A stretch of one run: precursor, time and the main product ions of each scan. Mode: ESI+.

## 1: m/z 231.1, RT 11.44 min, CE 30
{"mz_values": [51.2, 52.0, 54.3, 63.5, 66.4, 77.4, 86.4, 86.7, 152.1, 169.3, 215.5, 221.1, 221.1], "intensity_values": [20, 21, 18, 19, 20, 20, 23, 22, 22, 20, 21, 48, 100]}

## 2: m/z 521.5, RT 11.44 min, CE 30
{"mz_values": [58.0, 59.4, 60.5, 65.4, 74.1, 75.0, 87.8, 110.5, 150.7, 157.9, 170.5, 176.3, 181.4, 222.8, 249.3, 366.0, 398.3, 446.1], "intensity_values": [20, 27, 21, 28, 27, 23, 26, 26, 27, 24, 24, 23, 26, 100, 23, 26, 25, 26]}

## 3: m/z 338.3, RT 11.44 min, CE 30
{"mz_values": [51.6, 53.5, 55.3, 61.3, 62.9, 63.9, 64.2, 65.6, 68.2, 68.2, 70.9, 71.0, 71.0, 80.7, 83.2, 84.5, 102.1, 113.3, 174.6, 222.0, 301.5], "intensity_values": [15, 17, 16, 17, 16, 20, 19, 17, 21, 18, 24, 18, 19, 15, 16, 18, 19, 17, 19, 100, 33]}

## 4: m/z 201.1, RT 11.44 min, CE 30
{"mz_values": [57.6, 58.3, 68.1, 68.2, 68.3, 76.8, 77.3, 81.1, 81.7, 84.6, 92.5, 107.8, 160.0, 163.8, 175.7, 191.5], "intensity_values": [90, 77, 86, 81, 100, 85, 87, 78, 92, 99, 87, 82, 95, 76, 100, 87]}

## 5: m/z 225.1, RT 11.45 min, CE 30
{"mz_values": [50.3, 50.8, 51.2, 56.4, 57.9, 62.9, 62.9, 65.5, 65.5, 68.1, 74.1, 82.1, 112.5, 130.6, 131.9, 152.6, 163.7, 175.9, 177.4, 178.8, 182.8, 223.0], "intensity_values": [21, 29, 23, 22, 21, 25, 20, 21, 26, 31, 24, 24, 22, 23, 21, 22, 24, 28, 26, 22, 22, 100]}

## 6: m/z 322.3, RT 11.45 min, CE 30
{"mz_values": [53.6, 54.5, 55.3, 56.0, 62.2, 65.4, 65.4, 65.4, 67.9, 68.1, 71.0, 71.0, 71.0, 74.0, 74.1, 77.1, 77.2, 82.4, 86.5, 106.9, 123.3, 131.9, 132.5, 170.2, 194.8, 223.9, 223.9, 233.2, 237.8, 301.5], "intensity_values": [37, 38, 34, 32, 34, 37, 42, 41, 47, 56, 39, 42, 36, 44, 39, 36, 39, 42, 36, 36, 36, 35, 38, 38, 36, 85, 100, 39, 38, 45]}

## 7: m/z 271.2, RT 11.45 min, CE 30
{"mz_values": [59.6, 65.3, 68.0, 72.6, 73.9, 77.2, 106.8, 113.8, 117.2, 139.0, 161.2, 166.6, 208.5, 224.9, 224.9], "intensity_values": [52, 43, 47, 43, 54, 51, 45, 44, 44, 51, 52, 47, 49, 94, 100]}

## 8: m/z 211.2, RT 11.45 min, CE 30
{"mz_values": [63.1, 63.4, 80.9, 97.0, 107.7, 113.3, 115.3, 167.3], "intensity_values": [60, 65, 66, 64, 79, 100, 73, 77]}

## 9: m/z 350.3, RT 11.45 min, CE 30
{"mz_values": [53.0, 55.0, 59.8, 62.8, 62.9, 62.9, 68.1, 77.3, 80.6, 80.8, 88.6, 100.2, 102.1, 102.3, 115.3, 115.5, 143.8, 277.1, 301.5], "intensity_values": [22, 22, 23, 27, 27, 23, 30, 25, 23, 25, 23, 23, 30, 24, 21, 25, 26, 28, 100]}

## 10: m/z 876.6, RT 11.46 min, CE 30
{"mz_values": [62.8, 62.9, 64.3, 65.4, 68.0, 68.0, 68.1, 77.6, 82.6, 84.3, 102.1, 104.7, 159.4, 223.8, 256.3, 301.5, 301.8, 348.3, 511.7, 733.7], "intensity_values": [30, 24, 28, 22, 29, 28, 29, 26, 28, 30, 31, 28, 28, 100, 28, 37, 30, 27, 31, 32]}

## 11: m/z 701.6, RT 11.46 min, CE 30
{"mz_values": [54.0, 57.4, 59.1, 64.8, 65.5, 65.6, 71.1, 77.3, 77.4, 100.8, 102.4, 104.0, 115.3, 211.3, 221.9, 298.1, 301.5, 301.5, 398.3, 419.5, 424.6, 428.5, 550.9], "intensity_values": [17, 18, 16, 17, 19, 17, 21, 17, 25, 20, 23, 18, 18, 18, 100, 19, 20, 26, 17, 22, 16, 21, 23]}

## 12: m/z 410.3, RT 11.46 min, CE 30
{"mz_values": [51.7, 62.8, 62.9, 72.3, 75.6, 77.3, 80.7, 82.6, 84.5, 91.1, 94.9, 97.9, 214.9, 216.2, 225.3, 225.3, 253.6, 373.5], "intensity_values": [45, 45, 57, 43, 45, 51, 57, 40, 59, 47, 47, 48, 41, 43, 58, 100, 45, 43]}

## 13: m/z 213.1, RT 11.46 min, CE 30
{"mz_values": [58.6, 60.2, 61.2, 61.9, 65.4, 65.4, 68.1, 71.0, 71.0, 71.0, 74.0, 84.5, 88.5, 97.3, 102.1, 108.2, 117.0, 118.2, 125.5, 158.0, 167.7, 172.2, 176.1, 205.0], "intensity_values": [58, 63, 72, 63, 100, 60, 65, 75, 67, 62, 82, 67, 77, 68, 79, 73, 69, 70, 73, 65, 65, 72, 68, 71]}

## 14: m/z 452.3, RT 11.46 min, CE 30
{"mz_values": [50.1, 54.6, 56.8, 60.6, 68.8, 73.5, 81.7, 123.5, 157.5, 159.3, 169.5, 221.6, 221.6, 236.0, 247.9, 252.0, 267.1, 301.5, 325.1, 389.5], "intensity_values": [33, 29, 27, 28, 32, 29, 36, 30, 31, 32, 29, 63, 100, 31, 30, 35, 36, 48, 33, 30]}

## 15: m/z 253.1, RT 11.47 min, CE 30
{"mz_values": [50.6, 54.7, 55.1, 60.4, 65.4, 65.8, 66.3, 70.9, 71.9, 74.0, 74.1, 78.5, 84.5, 88.6, 107.4, 215.2, 228.3], "intensity_values": [80, 72, 79, 72, 92, 87, 87, 85, 89, 80, 83, 100, 84, 80, 82, 87, 83]}

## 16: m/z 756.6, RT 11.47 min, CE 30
{"mz_values": [57.0, 58.3, 60.5, 61.4, 62.9, 62.9, 65.3, 65.5, 68.1, 71.0, 74.1, 76.5, 77.3, 84.5, 86.4, 99.7, 110.1, 146.6, 182.0, 189.7, 220.5, 224.6, 239.6, 525.8, 564.4], "intensity_values": [31, 36, 32, 34, 42, 33, 33, 31, 44, 35, 31, 33, 35, 31, 34, 30, 32, 35, 35, 32, 39, 100, 34, 39, 38]}

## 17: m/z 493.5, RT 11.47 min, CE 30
{"mz_values": [56.3, 65.3, 65.4, 68.0, 68.0, 70.6, 73.9, 75.0, 75.2, 77.2, 80.8, 82.4, 82.5, 83.1, 106.8, 119.6, 128.0, 157.6, 162.0, 206.5, 210.1, 224.9, 233.3, 247.6, 317.9, 339.4, 385.9, 409.8], "intensity_values": [44, 45, 38, 46, 54, 43, 46, 44, 42, 49, 47, 51, 54, 45, 47, 47, 43, 59, 52, 46, 47, 100, 41, 46, 47, 45, 52, 55]}

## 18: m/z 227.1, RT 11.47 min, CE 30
{"mz_values": [52.5, 59.4, 63.4, 63.5, 68.7, 78.0, 85.1, 86.8, 93.3, 96.2, 118.7, 137.7, 166.4, 224.9, 224.9], "intensity_values": [48, 42, 61, 47, 47, 48, 46, 50, 44, 45, 46, 48, 56, 100, 59]}

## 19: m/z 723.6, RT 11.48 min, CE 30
{"mz_values": [53.1, 53.5, 60.4, 64.8, 65.4, 68.1, 82.6, 90.2, 92.6, 117.1, 122.2, 152.2, 170.6, 180.0, 184.9, 223.9, 224.0, 259.9, 301.5, 338.3, 361.4, 695.0], "intensity_values": [46, 48, 41, 49, 53, 53, 46, 40, 45, 45, 45, 48, 40, 46, 40, 100, 78, 48, 52, 55, 43, 49]}

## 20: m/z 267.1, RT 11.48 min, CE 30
{"mz_values": [62.9, 65.3, 68.1, 141.9, 150.5, 155.7, 159.6, 163.6, 173.7, 225.6, 225.6, 233.8, 253.6], "intensity_values": [56, 50, 70, 62, 79, 59, 73, 56, 61, 69, 100, 63, 61]}

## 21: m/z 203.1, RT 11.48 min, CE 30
{"mz_values": [55.8, 62.8, 64.7, 65.4, 65.5, 94.8, 114.4, 119.8, 196.5], "intensity_values": [77, 91, 88, 92, 73, 93, 86, 81, 100]}

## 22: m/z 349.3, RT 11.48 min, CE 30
{"mz_values": [58.3, 61.0, 62.3, 67.2, 67.6, 68.7, 74.8, 75.5, 85.2, 137.5, 152.6, 159.5, 169.0, 222.6, 222.6, 263.9, 301.5, 314.0], "intensity_values": [31, 35, 39, 32, 35, 41, 34, 32, 34, 45, 34, 37, 39, 100, 70, 35, 43, 37]}

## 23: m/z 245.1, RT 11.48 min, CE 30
{"mz_values": [60.1, 61.8, 62.8, 65.5, 68.1, 80.4, 85.8, 86.7, 95.8, 95.9, 103.5, 107.6, 108.4, 114.2, 146.9, 159.7, 162.2, 190.6, 224.1, 229.6], "intensity_values": [31, 30, 30, 26, 30, 30, 28, 28, 30, 25, 28, 28, 27, 27, 26, 28, 26, 30, 100, 29]}

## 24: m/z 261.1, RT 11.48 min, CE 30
{"mz_values": [55.4, 56.1, 60.2, 62.9, 68.1, 68.1, 68.3, 80.8, 83.4, 89.2, 95.8, 103.1, 127.9, 136.7, 148.6, 160.6, 198.5, 203.7, 218.0, 222.4], "intensity_values": [16, 18, 18, 18, 25, 21, 25, 21, 20, 22, 21, 21, 22, 21, 20, 19, 20, 20, 24, 100]}

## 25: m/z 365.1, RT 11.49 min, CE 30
{"mz_values": [52.6, 59.0, 59.4, 60.0, 64.7, 74.0, 76.9, 84.7, 88.0, 221.5, 266.6, 301.5, 341.8], "intensity_values": [15, 15, 14, 22, 14, 18, 14, 15, 14, 100, 17, 28, 14]}

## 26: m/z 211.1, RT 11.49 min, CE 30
{"mz_values": [51.0, 55.3, 61.0, 66.0, 68.7, 71.5, 78.0, 80.7, 85.4, 89.2, 97.2, 99.3, 138.9, 140.2, 151.4, 163.5, 201.7], "intensity_values": [78, 83, 99, 91, 89, 89, 99, 89, 97, 86, 100, 99, 96, 97, 85, 86, 89]}

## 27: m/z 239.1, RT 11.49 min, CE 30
{"mz_values": [54.7, 65.5, 66.9, 68.2, 74.0, 74.0, 74.1, 74.2, 75.6, 75.9, 76.7, 84.6, 88.0, 95.3, 222.4], "intensity_values": [20, 22, 21, 19, 17, 17, 25, 18, 19, 20, 22, 20, 19, 21, 100]}

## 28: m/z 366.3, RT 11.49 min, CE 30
{"mz_values": [54.4, 56.5, 65.5, 71.0, 71.0, 74.1, 74.2, 77.4, 77.4, 79.4, 80.8, 92.7, 96.9, 100.1, 116.1, 123.5, 124.8, 150.2, 182.3, 221.7, 227.9, 238.6, 252.0, 301.5, 340.7], "intensity_values": [18, 18, 19, 17, 22, 15, 20, 22, 21, 20, 18, 17, 16, 17, 15, 18, 19, 20, 19, 100, 19, 19, 16, 25, 18]}

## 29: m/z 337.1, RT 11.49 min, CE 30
{"mz_values": [65.2, 65.4, 65.4, 67.7, 70.9, 74.0, 77.3, 80.7, 92.5, 102.1, 128.9, 135.8, 160.4, 166.8, 189.0, 201.4, 224.2, 298.3, 307.2], "intensity_values": [26, 23, 27, 24, 32, 39, 38, 30, 29, 28, 29, 32, 30, 31, 29, 34, 100, 30, 28]}

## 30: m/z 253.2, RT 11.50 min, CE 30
{"mz_values": [52.6, 53.8, 56.1, 61.0, 61.0, 63.4, 63.4, 63.4, 63.4, 68.7, 75.5, 78.7, 81.4, 123.6, 135.3, 151.5, 165.3, 190.0, 190.1, 224.2, 224.2, 229.3], "intensity_values": [42, 37, 37, 38, 45, 58, 42, 52, 46, 42, 55, 39, 41, 40, 53, 49, 42, 48, 42, 100, 59, 46]}

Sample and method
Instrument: Thermo Q Exactive HF-X Orbitrap
Method: reversed phase C30, polarity switching
Run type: pooled QC
Sample: sample source: Plasma VLDL Fraction; material: Blood (plasma); chromatography: Reversed phase; Thermo Accucore C30 (150 x 2.1 mm, 2.6 µm); sec fraction: QC Pool
Study: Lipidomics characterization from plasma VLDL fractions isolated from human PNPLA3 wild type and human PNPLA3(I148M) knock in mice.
